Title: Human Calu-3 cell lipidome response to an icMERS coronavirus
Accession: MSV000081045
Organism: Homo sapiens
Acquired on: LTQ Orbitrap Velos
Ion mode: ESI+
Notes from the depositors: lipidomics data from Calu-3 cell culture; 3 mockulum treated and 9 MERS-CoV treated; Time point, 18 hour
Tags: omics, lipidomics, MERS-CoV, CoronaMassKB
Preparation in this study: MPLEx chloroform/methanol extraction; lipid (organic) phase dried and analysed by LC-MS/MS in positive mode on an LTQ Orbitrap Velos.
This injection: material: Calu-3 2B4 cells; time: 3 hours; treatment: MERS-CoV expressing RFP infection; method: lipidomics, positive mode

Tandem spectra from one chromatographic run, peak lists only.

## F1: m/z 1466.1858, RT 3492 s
718.6736 | 0.043;
719.8456 | 0.095;
720.7200 | 0.906;
721.6970 | 0.096;
722.7121 | 0.025;
733.7677 | 0.015;
734.7156 | 0.150;
735.7125 | 0.016;
744.6948 | 0.034;
745.7593 | 0.077;
746.7295 | 1.000;
747.7258 | 0.101;
748.6892 | 0.034;
760.7399 | 0.163;
761.7714 | 0.019;
903.7529 | 0.070;
929.7623 | 0.097;
1407.2396 | 0.063

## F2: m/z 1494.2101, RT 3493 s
720.6413 | 0.037;
745.8539 | 0.033;
746.7196 | 0.731;
747.7096 | 1.000;
748.6836 | 0.383;
749.6414 | 0.015;
760.6802 | 0.120;
761.7193 | 0.164;
762.7603 | 0.053;
774.6423 | 0.030;
832.8657 | 0.013;
870.6614 | 0.010;
871.6708 | 0.011;
929.6837 | 0.050;
930.7235 | 0.090;
931.7759 | 0.050;
1434.2990 | 0.022;
1435.2758 | 0.051

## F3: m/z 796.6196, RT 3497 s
183.9559 | 1.000;
184.9332 | 0.097;
185.9397 | 0.016;
526.3782 | 0.024;
527.3544 | 0.034;
528.3809 | 0.010;
613.5891 | 0.051;
654.7354 | 0.038;
655.5961 | 0.277;
736.6300 | 0.099;
737.5392 | 0.368

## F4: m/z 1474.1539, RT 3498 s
585.6743 | 0.037;
629.8549 | 0.077;
683.6685 | 0.106;
695.6670 | 0.084;
704.6814 | 0.042;
725.8184 | 0.039;
728.7693 | 0.061;
730.7458 | 0.033;
746.7573 | 1.000;
749.7889 | 0.076;
754.7168 | 0.092;
768.9588 | 0.073;
771.4022 | 0.080;
772.6360 | 0.635;
796.6089 | 0.121;
909.6962 | 0.031;
911.5959 | 0.086;
995.1486 | 0.352

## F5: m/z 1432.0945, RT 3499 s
339.3367 | 0.234;
340.2571 | 0.157;
364.3272 | 0.186;
365.3224 | 0.115;
390.2534 | 0.541;
391.2666 | 0.292;
392.3371 | 0.120;
563.5863 | 0.545;
588.6217 | 0.173;
702.5278 | 0.411;
703.6093 | 0.738;
704.6236 | 0.743;
728.5715 | 0.924;
729.6072 | 1.000;
730.6122 | 0.527;
950.9135 | 0.133;
952.0098 | 0.347;
952.8945 | 0.408

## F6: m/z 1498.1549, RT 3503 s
746.5908 | 0.159;
747.9073 | 0.493;
748.7914 | 0.496;
749.6302 | 1.000;
750.6434 | 0.593;
751.8242 | 0.633;
761.8170 | 0.166;
764.7067 | 0.307;
769.9348 | 0.157;
792.6136 | 0.130;
794.4792 | 0.135;
796.6550 | 0.359;
933.9417 | 0.108;
958.9351 | 0.138;
1169.5594 | 0.117;
1230.2798 | 0.287;
1351.9749 | 0.297;
1461.9799 | 0.336

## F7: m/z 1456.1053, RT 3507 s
361.2785 | 0.122;
364.2346 | 0.124;
390.3260 | 0.119;
392.3609 | 0.423;
393.3248 | 0.111;
563.6306 | 0.417;
611.6207 | 0.084;
702.5815 | 0.195;
703.6235 | 0.315;
704.5978 | 0.445;
728.5980 | 0.365;
752.5579 | 1.000;
753.6488 | 0.670;
754.6119 | 0.365;
953.9164 | 0.116;
954.8754 | 0.179;
975.8756 | 0.091;
976.9434 | 0.162

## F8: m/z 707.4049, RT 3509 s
183.9506 | 0.188;
185.0583 | 0.017;
322.0045 | 0.315;
333.3253 | 0.228;
351.3472 | 1.000;
368.4371 | 0.017;
441.3983 | 0.033;
561.6295 | 0.040;
564.6874 | 0.042;
565.6077 | 0.073;
566.6937 | 0.134;
583.7108 | 0.060;
587.6092 | 0.037;
609.6927 | 0.048;
687.8976 | 0.016;
688.8027 | 0.045;
689.8217 | 0.181;
690.4352 | 0.492

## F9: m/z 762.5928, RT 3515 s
183.9958 | 1.000;
184.9562 | 0.124;
185.9623 | 0.036;
295.3078 | 0.028;
719.5784 | 0.015

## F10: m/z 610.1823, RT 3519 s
147.0656 | 0.044;
149.0448 | 0.140;
167.0554 | 0.014;
221.0843 | 0.314;
225.0428 | 0.019;
239.0949 | 0.088;
266.9989 | 0.117;
281.0511 | 0.200;
285.0096 | 0.210;
299.0617 | 0.131;
326.9655 | 0.030;
341.0182 | 0.011;
344.9763 | 0.033;
355.0699 | 1.000;
400.9844 | 0.148;
415.0367 | 0.105;
418.9950 | 0.043;
489.0564 | 0.025

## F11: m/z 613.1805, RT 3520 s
149.0447 | 0.171;
221.0841 | 0.274;
222.0846 | 0.188;
223.0805 | 0.162;
239.0948 | 0.090;
281.0509 | 0.129;
282.0519 | 0.127;
283.0480 | 0.134;
287.0070 | 0.104;
301.0589 | 0.098;
355.0695 | 0.406;
356.0701 | 0.784;
357.0673 | 1.000;
358.0675 | 0.939;
402.9821 | 0.114;
403.9821 | 0.143;
417.0346 | 0.101;
418.0338 | 0.131

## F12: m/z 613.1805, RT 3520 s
221.0643 | 0.031;
222.0703 | 0.031;
223.0614 | 0.035;
269.1294 | 0.023;
281.0990 | 0.035;
282.0476 | 0.039;
283.0403 | 0.044;
284.0611 | 0.028;
355.1005 | 0.385;
356.0997 | 0.799;
357.0838 | 0.978;
358.0634 | 1.000;
371.1922 | 0.021;
372.1168 | 0.050;
373.1223 | 0.049;
374.1331 | 0.051;
580.1880 | 0.126;
596.1227 | 0.090

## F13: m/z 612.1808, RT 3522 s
149.0447 | 0.237;
221.0841 | 0.373;
222.0846 | 0.111;
223.0806 | 0.139;
239.0947 | 0.097;
266.9982 | 0.116;
268.9958 | 0.081;
281.0509 | 0.197;
283.0482 | 0.130;
285.0094 | 0.203;
287.0063 | 0.169;
299.0613 | 0.095;
301.0595 | 0.091;
355.0698 | 0.659;
356.0701 | 0.436;
357.0672 | 1.000;
402.9817 | 0.175;
417.0343 | 0.141

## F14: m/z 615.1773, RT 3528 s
223.1277 | 0.038;
269.1246 | 0.023;
270.1299 | 0.036;
283.1165 | 0.059;
283.9967 | 0.035;
285.0639 | 0.033;
355.1152 | 0.091;
356.0794 | 0.247;
357.0673 | 0.681;
358.0422 | 1.000;
359.0570 | 0.695;
360.0627 | 0.500;
373.2289 | 0.057;
374.2014 | 0.038;
376.1470 | 0.036;
582.0629 | 0.157;
597.2707 | 0.046;
598.1772 | 0.088

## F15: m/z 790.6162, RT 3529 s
184.0458 | 1.000;
185.0056 | 0.184;
186.0303 | 0.045;
385.3991 | 0.016;
406.4276 | 0.045;
605.6609 | 0.120;
663.4831 | 0.012;
731.5940 | 0.013;
772.7702 | 0.011

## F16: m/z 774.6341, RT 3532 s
184.0332 | 1.000;
185.0357 | 0.175;
186.0149 | 0.040;
414.3971 | 0.025;
481.3767 | 0.016;
509.5277 | 0.011;
633.6385 | 0.054;
651.7596 | 0.031;
731.5973 | 0.373

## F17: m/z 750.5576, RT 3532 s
95.0851 | 0.053;
109.1009 | 0.035;
120.9660 | 0.247;
121.1012 | 0.044;
124.9997 | 0.035;
145.9974 | 0.038;
164.0082 | 0.289;
184.0732 | 1.000;
185.0768 | 0.413;
186.0776 | 0.330;
187.0810 | 0.065;
307.2987 | 0.137;
387.2887 | 0.048;
439.2219 | 0.119;
587.5393 | 0.071;
609.5211 | 0.125;
627.5322 | 0.036;
707.4978 | 0.240

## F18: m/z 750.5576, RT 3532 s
163.9309 | 0.023;
184.0099 | 0.281;
184.9911 | 0.116;
186.0127 | 0.093;
186.9868 | 0.023;
359.2974 | 0.021;
364.3010 | 0.158;
387.3245 | 0.058;
390.3042 | 0.086;
392.3427 | 0.051;
414.3188 | 0.073;
457.3520 | 0.030;
587.5887 | 0.022;
609.7017 | 0.094;
627.6142 | 0.054;
663.5918 | 0.053;
707.5816 | 1.000;
732.6635 | 0.050

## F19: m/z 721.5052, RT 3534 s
184.0117 | 1.000;
184.9757 | 0.184;
186.0705 | 0.025;
187.0443 | 0.018;
359.3535 | 0.011;
483.4171 | 0.013;
484.5359 | 0.014;
538.6027 | 0.011;
579.7948 | 0.014;
580.6080 | 0.076;
581.6299 | 0.209;
598.6488 | 0.011;
662.9642 | 0.011;
663.5762 | 0.085

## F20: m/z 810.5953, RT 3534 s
146.9817 | 0.775;
184.0733 | 0.471;
467.2531 | 0.033;
469.2683 | 0.011;
504.3451 | 0.010;
526.3259 | 0.011;
605.5505 | 0.425;
627.5317 | 1.000;
628.5423 | 0.017;
751.5242 | 0.592;
810.5980 | 0.351

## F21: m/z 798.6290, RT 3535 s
184.0261 | 1.000;
185.0122 | 0.170;
186.0069 | 0.032;
511.5032 | 0.012;
656.6583 | 0.031;
657.6708 | 0.104;
738.6575 | 0.051;
739.6129 | 0.022;
755.6199 | 0.022

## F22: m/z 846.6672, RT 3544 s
184.0865 | 0.071;
659.7212 | 0.012;
660.7455 | 0.024;
661.7206 | 0.297;
662.6502 | 0.013;
663.6931 | 0.027;
704.7761 | 0.029;
705.7004 | 1.000;
786.6343 | 0.089;
787.6941 | 0.319;
788.8189 | 0.360;
828.5476 | 0.011

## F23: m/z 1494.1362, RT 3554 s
605.7833 | 0.394;
606.6430 | 0.618;
607.6495 | 0.403;
706.8605 | 0.093;
720.8002 | 0.072;
732.7582 | 0.129;
734.7893 | 0.086;
746.6710 | 0.549;
747.7875 | 1.000;
748.7020 | 0.448;
760.8041 | 0.097;
761.7814 | 0.080;
762.8209 | 0.103;
773.8190 | 0.146;
788.8431 | 0.178;
802.8982 | 0.072;
929.8760 | 0.054;
931.0901 | 0.101

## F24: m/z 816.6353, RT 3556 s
183.9890 | 1.000;
185.0194 | 0.250;
185.9939 | 0.081;
385.3199 | 0.017;
432.4021 | 0.092;
552.5121 | 0.018;
631.6397 | 0.094;
718.6608 | 0.013;
757.6984 | 0.105;
773.6606 | 0.018;
798.7906 | 0.021

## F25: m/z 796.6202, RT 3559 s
183.9941 | 1.000;
510.4561 | 0.013;
613.5972 | 0.014;
615.6613 | 0.022;
633.7004 | 0.011;
654.7028 | 0.029;
655.6229 | 0.524;
735.6718 | 0.030;
736.6088 | 0.289;
737.6041 | 0.162;
752.6072 | 0.052;
753.6127 | 0.016

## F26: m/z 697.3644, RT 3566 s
151.1403 | 0.011;
167.2081 | 0.011;
179.2321 | 0.015;
209.2216 | 0.011;
305.3260 | 0.171;
321.6909 | 0.010;
323.3067 | 1.000;
340.0490 | 0.273;
678.3096 | 0.022;
679.6876 | 0.183;
680.3964 | 0.714

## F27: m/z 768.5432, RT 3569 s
163.9380 | 0.024;
184.0196 | 0.034;
406.3732 | 0.036;
407.3962 | 0.042;
408.4058 | 0.016;
563.7405 | 0.015;
585.6458 | 0.019;
588.7080 | 0.033;
605.6621 | 0.021;
606.6620 | 0.017;
613.7372 | 0.025;
627.6426 | 0.476;
645.6783 | 0.028;
708.6995 | 0.066;
709.6216 | 1.000;
710.2449 | 0.021;
725.6018 | 0.632;
750.6667 | 0.014

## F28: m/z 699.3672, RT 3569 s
188.2411 | 0.048;
266.2841 | 0.108;
268.1266 | 0.064;
280.2994 | 1.000;
281.3051 | 0.117;
286.9982 | 0.056;
293.7312 | 0.062;
294.3151 | 0.130;
313.7222 | 0.058;
340.0040 | 0.072;
465.7221 | 0.079;
570.5540 | 0.055;
630.0946 | 0.062

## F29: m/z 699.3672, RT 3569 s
151.1502 | 0.011;
209.2016 | 0.019;
280.2984 | 0.027;
305.2937 | 0.112;
306.2735 | 0.072;
307.3157 | 0.061;
323.2939 | 0.774;
324.3205 | 0.427;
325.3138 | 0.387;
340.0139 | 0.157;
340.9932 | 0.094;
341.9753 | 0.140;
655.5121 | 0.010;
680.0158 | 0.067;
681.3544 | 0.402;
682.3345 | 1.000

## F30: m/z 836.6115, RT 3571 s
95.0852 | 0.015;
109.1010 | 0.012;
124.9994 | 0.011;
146.9816 | 0.966;
184.0731 | 0.447;
265.2524 | 0.025;
293.2841 | 0.029;
467.2530 | 0.059;
495.2847 | 0.024;
504.3452 | 0.014;
532.3756 | 0.014;
631.5648 | 0.518;
653.5464 | 1.000;
777.5394 | 0.263;
836.6132 | 0.100
